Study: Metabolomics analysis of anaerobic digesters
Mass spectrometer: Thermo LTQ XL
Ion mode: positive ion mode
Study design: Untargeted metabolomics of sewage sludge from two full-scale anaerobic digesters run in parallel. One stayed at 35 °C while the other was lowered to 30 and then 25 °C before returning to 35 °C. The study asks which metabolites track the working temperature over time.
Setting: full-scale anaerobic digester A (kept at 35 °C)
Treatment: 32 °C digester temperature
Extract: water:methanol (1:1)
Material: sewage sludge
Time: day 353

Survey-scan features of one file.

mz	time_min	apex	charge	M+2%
570.162	10.32	4.0e4	-	-
164.103	10.32	3.1e4	-	-
269.100	10.32	1.4e4	-	-
330.151	10.33	1.8e4	-	-
150.094	10.33	1.8e4	-	-
222.151	10.33	1.1e4	-	-
341.023	10.35	3.7e5	1	6
192.141	10.35	4.9e4	-	-
643.084	10.35	2.1e4	-	-
201.026	10.35	2.0e4	-	-
195.123	10.35	1.2e4	-	-
304.076	10.35	9.8e3	-	-
123.091	10.36	1.4e5	-	-
140.001	10.36	5.4e4	-	-
325.072	10.36	3.6e4	-	-
212.086	10.36	1.8e4	-	-
204.141	10.38	1.8e4	-	-
165.109	10.39	2.8e5	-	-
101.071	10.39	5.6e4	-	-
164.113	10.39	4.9e4	-	-
219.017	10.39	3.1e4	-	-
178.125	10.39	2.9e4	-	-
303.054	10.39	2.5e4	-	-
553.208	10.39	2.0e4	-	-
378.979	10.39	1.6e4	-	-
479.275	10.39	1.5e4	-	-
274.274	10.39	1.1e4	-	-
268.084	10.39	9.5e3	-	-
60.044	10.41	4.0e5	-	-
200.023	10.41	3.5e5	-	-
181.028	10.41	5.2e4	-	-
116.070	10.41	3.8e4	-	-
246.206	10.41	3.2e4	-	-
289.113	10.41	2.3e4	-	-
364.091	10.41	2.3e4	-	-
226.122	10.41	2.2e4	-	-
382.041	10.41	1.9e4	-	-
401.177	10.41	1.7e4	-	-
571.219	10.41	1.7e4	-	-
158.012	10.41	1.5e4	-	-
286.254	10.41	1.2e4	-	-
523.302	10.41	1.0e4	-	-
260.044	10.41	9.2e3	-	-
176.139	10.42	1.4e5	-	-
449.216	10.42	9.5e4	1	10
263.178	10.42	5.4e4	-	-
286.108	10.42	4.2e4	-	-
281.189	10.42	3.2e4	-	-
158.996	10.42	3.2e4	-	-
199.039	10.42	1.8e4	-	-
196.952	10.42	1.5e4	-	-
125.070	10.42	8.9e3	-	-
104.992	10.44	1.4e5	-	-
326.067	10.44	3.7e4	-	-
136.940	10.44	3.5e4	-	-
146.093	10.44	2.6e4	-	-
218.033	10.44	2.1e4	-	-
268.082	10.44	1.3e4	-	-
120.966	10.45	2.6e5	-	-
363.005	10.45	6.6e4	-	-
222.005	10.46	3.3e4	-	-
170.128	10.46	3.0e4	-	-
268.098	10.46	2.8e4	-	-
593.201	10.48	1.7e5	1	12
609.175	10.48	3.0e4	-	-
240.999	10.48	2.6e4	-	-
384.988	10.48	1.5e4	-	-
180.978	10.49	6.4e4	-	-
450.649	10.49	3.8e4	-	-
452.635	10.49	3.6e4	-	-
406.073	10.49	2.3e4	-	-
81.988	10.49	1.9e4	-	-
156.042	10.49	1.6e4	-	-
204.967	10.49	1.2e4	-	-
369.014	10.51	1.8e5	1	7
344.984	10.51	7.4e4	-	-
530.981	10.51	1.6e4	-	-
106.971	10.51	1.4e4	-	-
180.987	10.51	1.4e4	-	-
451.016	10.52	5.2e4	-	-
374.962	10.54	2.9e4	-	-
533.020	10.54	2.9e4	-	-
186.992	10.55	1.5e5	-	-
186.991	10.55	1.3e5	-	-
268.990	10.55	7.2e4	-	-
82.945	10.55	4.0e4	-	-
375.250	10.55	2.1e4	-	-
104.981	10.57	2.7e4	-	-
351.010	10.57	2.0e4	-	-
62.981	10.57	1.9e4	-	-
104.976	10.58	5.9e4	-	-
268.974	10.58	2.1e4	-	-
517.011	10.60	2.7e4	-	-
104.971	10.60	1.5e4	-	-
105.242	10.61	1.6e4	-	-
105.122	10.61	1.5e4	-	-
447.076	10.63	3.2e5	1	-
568.177	10.63	3.5e4	-	-
254.983	10.63	3.4e4	-	-
130.159	10.63	2.9e4	-	-
530.081	10.63	2.5e4	-	-
521.169	10.63	2.2e4	-	-
611.081	10.64	9.8e4	-	-
64.001	10.64	4.8e4	-	-
64.030	10.64	4.7e4	-	-
277.061	10.64	4.7e4	-	-
268.979	10.64	4.5e4	-	-
693.086	10.64	4.0e4	-	-
186.974	10.64	3.1e4	-	-
543.149	10.64	2.9e4	-	-
268.097	10.64	2.7e4	-	-
499.187	10.64	2.6e4	-	-
164.029	10.64	2.0e4	-	-
140.068	10.65	8.5e4	-	-
299.044	10.65	5.2e4	-	-
239.112	10.65	2.5e4	-	-
366.076	10.67	7.2e4	-	-
268.870	10.67	3.5e4	-	-
104.743	10.67	2.1e4	-	-
529.078	10.68	1.6e5	-	-
434.008	10.68	1.5e5	-	-
331.081	10.68	5.4e4	-	-
186.983	10.68	4.7e4	-	-
367.069	10.68	4.2e4	-	-
186.990	10.70	2.0e5	-	-
268.989	10.70	1.2e5	-	-
186.987	10.70	9.4e4	-	-
269.009	10.70	5.7e4	-	-
269.013	10.70	4.1e4	-	-
350.992	10.70	2.9e4	-	-
104.976	10.71	8.2e4	-	-
105.008	10.71	8.2e4	-	-
165.010	10.71	3.8e4	-	-
350.993	10.71	3.5e4	-	-
448.981	10.71	2.6e4	-	-
66.149	10.71	2.3e4	-	-
147.022	10.71	1.9e4	-	-
105.023	10.73	1.2e5	-	-
187.069	10.73	5.7e4	-	-
64.010	10.73	2.7e4	-	-
104.945	10.73	1.8e4	-	-
82.026	10.74	1.2e5	-	-
186.921	10.74	5.2e4	-	-
105.117	10.74	2.2e4	-	-
105.007	10.75	9.1e4	-	-
353.005	10.75	4.7e4	-	-
187.010	10.75	4.2e4	-	-
186.981	10.75	3.4e4	-	-
261.092	10.75	2.9e4	-	-
413.085	10.75	2.5e4	-	-
310.099	10.75	2.4e4	-	-
597.010	10.77	3.2e5	-	-
761.019	10.77	6.5e4	-	-
268.978	10.77	5.4e4	-	-
292.959	10.77	5.1e4	-	-
435.010	10.77	3.4e4	-	-
490.963	10.77	2.4e4	-	-
391.103	10.77	2.1e4	-	-
269.004	10.78	1.5e5	-	-
268.991	10.78	1.5e5	-	-
679.015	10.78	1.3e5	1	-
188.999	10.80	1.0e5	-	-
598.013	10.81	5.6e4	-	-
325.072	10.81	3.6e4	-	-
543.982	10.81	2.6e4	-	-
308.103	10.81	2.5e4	-	-
194.573	10.81	1.8e4	-	-
352.005	10.83	2.2e5	-	-
269.005	10.83	1.2e5	-	-
187.002	10.83	1.0e5	-	-
268.985	10.83	6.7e4	-	-
269.011	10.83	6.1e4	-	-
576.088	10.83	4.8e4	-	-
186.971	10.83	3.8e4	-	-
269.062	10.83	2.6e4	-	-
693.087	10.83	2.0e4	-	-
268.970	10.83	1.8e4	-	-
332.074	10.84	3.9e4	-	-
61.310	10.84	2.3e4	-	-
330.061	10.84	2.1e4	-	-
584.984	10.84	1.7e4	-	-
105.007	10.86	1.2e5	-	-
268.974	10.86	2.6e4	-	-
186.977	10.87	3.9e4	-	-
164.920	10.87	3.2e4	-	-
508.989	10.87	2.4e4	-	-
187.000	10.88	1.9e5	-	-
65.012	10.88	3.1e4	-	-
64.023	10.90	2.8e4	-	-
166.016	10.91	7.5e4	-	-
268.935	10.91	3.0e4	-	-
244.954	10.93	1.2e5	-	-
268.980	10.93	5.4e4	-	-
269.020	10.93	2.4e4	-	-
187.005	10.94	5.1e4	-	-
346.052	10.94	3.4e4	-	-
128.953	10.96	5.2e4	-	-
492.932	10.96	3.2e4	-	-
147.022	10.96	1.2e4	-	-
142.938	10.97	2.4e5	-	-
